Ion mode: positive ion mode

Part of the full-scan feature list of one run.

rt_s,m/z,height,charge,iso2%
49,622.638,6.3e1,-,-
49,175.120,2.9e2,-,-
49,222.031,2.4e2,-,-
50,446.756,1.6e2,-,-
50,680.669,6.7e1,-,-
50,486.704,6.5e1,-,-
50,854.555,6.2e1,-,-
50,174.894,1.8e2,-,-
51,130.048,4.2e2,1,-
51,102.056,1.1e2,-,-
51,258.112,1.1e2,-,-
52,147.077,3.1e2,-,-
52,104.070,1.3e2,-,-
52,215.020,1.8e2,-,-
53,219.028,1.4e2,-,-
54,455.114,9.6e2,1,13
54,138.053,3.9e2,-,-
55,294.070,1.1e2,-,-
55,293.061,8.6e2,-,-
55,263.016,5.0e2,-,-
55,116.068,4.0e2,-,-
55,247.043,9.6e1,-,-
56,161.093,5.8e1,-,-
56,163.063,5.5e1,-,-
56,383.078,7.8e2,-,-
56,543.132,6.1e2,1,15
56,723.195,4.9e2,-,-
56,325.114,4.0e2,-,-
56,276.119,3.9e2,-,-
56,335.065,3.4e2,-,-
56,343.123,2.3e2,-,-
56,127.040,2.1e2,-,-
56,1065.314,2.0e2,1,-
56,490.179,1.9e2,-,-
56,738.150,1.7e2,1,-
56,145.051,1.3e2,-,-
56,123.057,1.3e2,-,-
56,1407.436,1.3e2,1,-
56,707.216,1.2e2,-,-
56,783.218,1.1e2,-,-
56,475.174,9.7e1,-,-
56,476.162,9.7e1,-,-
56,133.062,7.9e1,-,-
56,527.159,6.9e1,-,-
57,365.104,5.1e2,1,-
57,277.110,1.5e2,-,-
57,514.126,1.4e2,-,-
57,279.048,1.1e2,-,-
57,261.038,9.7e1,-,-
57,576.097,8.8e1,-,-
57,541.134,8.0e1,-,-
57,558.085,7.0e1,-,-
57,112.052,6.2e1,-,-
57,396.036,8.5e1,-,-
57,837.134,7.3e1,-,-
57,725.203,6.4e1,-,-
57,643.162,6.3e1,-,-
57,174.078,6.1e1,-,-
57,797.131,6.0e1,-,-
57,275.995,6.0e1,-,-
58,859.121,1.0e2,-,-
58,517.003,1.3e2,-,-
59,118.087,1.3e2,-,-
62,277.030,6.1e1,-,-
73,276.120,5.5e1,-,-
79,118.087,1.3e2,1,-
79,348.071,1.3e2,-,-
79,484.119,9.6e1,-,-
79,277.028,6.7e1,-,-
79,217.132,5.6e1,-,-
79,261.057,5.5e1,-,-
80,277.033,6.1e1,-,-
80,161.092,6.1e1,-,-
86,150.060,1.0e2,-,-
86,133.033,7.9e1,1,-
91,227.020,1.3e2,-,-
91,242.992,1.3e2,-,-
91,449.973,8.7e1,-,-
91,462.977,6.4e1,-,-
91,405.985,6.3e1,-,-
91,113.023,5.7e1,-,-
91,169.014,1.7e2,-,-
92,437.976,1.6e2,-,-
92,438.981,1.5e2,-,-
93,393.983,2.2e2,1,-
93,437.970,1.8e2,-,-
93,129.019,1.6e2,-,-
93,139.003,1.6e2,1,-
93,215.018,8.4e1,-,-
97,337.090,7.7e1,2,-
98,130.050,6.1e1,-,-
101,141.961,6.1e1,-,-
106,158.965,5.7e1,-,-
108,165.055,3.4e2,1,-
108,123.044,3.1e2,1,-
109,514.121,6.9e1,-,-
109,130.052,6.2e1,-,-
109,322.083,2.9e2,2,-
109,643.173,1.9e2,1,-
109,330.062,1.6e2,-,-
109,130.050,7.7e1,-,-
109,514.130,7.6e1,-,-
110,322.592,1.0e2,-,-
110,323.089,6.2e1,-,-
111,332.137,1.0e2,-,-
111,113.034,2.4e2,-,-
114,182.079,5.8e2,1,3
114,165.053,4.1e2,1,-
114,613.160,2.5e2,1,15
114,307.079,2.4e2,2,-
114,136.075,2.1e2,-,-
114,484.118,8.5e1,-,-
114,147.046,8.5e1,-,-
114,119.049,6.0e1,-,-
114,308.085,5.7e1,-,-
114,346.056,1.6e2,-,-
114,101.024,9.9e1,-,-
114,152.059,5.6e1,-,-
118,348.070,4.0e2,1,4
119,132.100,3.6e2,-,-
120,269.108,6.1e2,1,-
120,136.061,5.2e2,1,-
121,158.965,7.0e1,-,-
123,132.099,5.1e2,1,-
124,152.056,2.5e2,-,-
124,284.101,1.3e2,-,-
128,346.114,7.1e1,-,-
128,334.162,6.6e1,-,-
139,113.965,5.8e1,-,-
146,305.125,6.6e1,-,-
149,247.132,6.3e1,-,-
154,167.092,1.6e2,1,-
154,166.080,7.8e2,-,-
154,121.084,1.2e2,-,-
154,131.050,6.1e1,-,-
160,369.992,5.5e1,-,-
162,281.149,6.3e1,-,-
163,220.118,3.1e2,-,-
172,259.045,9.7e1,-,-
172,203.140,8.1e1,-,-
172,219.053,7.7e1,-,-
177,474.173,2.6e2,-,-
177,319.137,1.0e2,-,-
184,501.130,1.2e2,-,-
187,235.145,1.1e2,-,-
188,158.963,9.4e1,-,-
190,448.193,2.8e2,-,-
193,188.068,6.6e2,-,-
193,205.097,2.6e2,1,-
197,561.243,1.1e2,-,-
202,231.172,1.3e2,-,-
205,158.963,8.8e1,-,-
211,113.965,6.0e1,-,-
213,158.963,9.1e1,-,-
214,347.131,7.0e1,-,-
217,1161.297,1.1e2,1,-
218,581.144,4.3e3,1,10
218,603.131,1.3e2,-,-
218,580.140,1.0e2,-,-
220,177.056,7.3e1,-,-
225,158.962,1.0e2,-,-
228,595.165,1.8e2,-,-
229,563.142,9.8e1,-,-
232,727.213,6.7e1,-,-
232,634.060,6.7e1,-,-
232,1161.302,6.5e1,1,-
233,581.145,4.2e3,1,10
233,603.131,1.5e2,1,-
233,245.187,1.1e2,-,-
233,580.140,9.5e1,-,-
233,613.140,9.2e1,-,-
233,635.073,6.4e1,1,-
233,579.133,5.6e1,-,-
234,566.156,2.1e3,1,6
234,587.138,1.5e2,1,-
234,1129.298,8.3e1,1,-
235,547.144,1.7e2,-,-
236,633.146,1.5e2,1,-
236,643.149,9.5e1,-,-
236,1275.240,6.8e1,1,-
237,612.163,1.9e3,1,-
237,449.107,1.6e2,-,-
237,664.076,1.5e2,-,-
237,610.153,1.2e2,-,-
237,665.077,1.2e2,1,-
237,609.142,5.8e1,-,-
239,757.208,6.1e1,-,-
241,595.167,2.1e2,1,-
242,595.163,1.5e2,1,13
243,337.056,6.4e1,-,-
243,652.804,6.7e1,1,-
245,587.139,1.6e2,1,-
245,245.189,1.1e2,1,-
245,618.075,5.5e1,-,-
245,565.149,4.1e3,1,10
246,727.210,1.4e2,-,-
247,340.072,6.2e2,1,4
247,1068.112,8.1e1,1,-
247,434.017,7.1e1,-,-
247,730.045,1.9e2,-,-
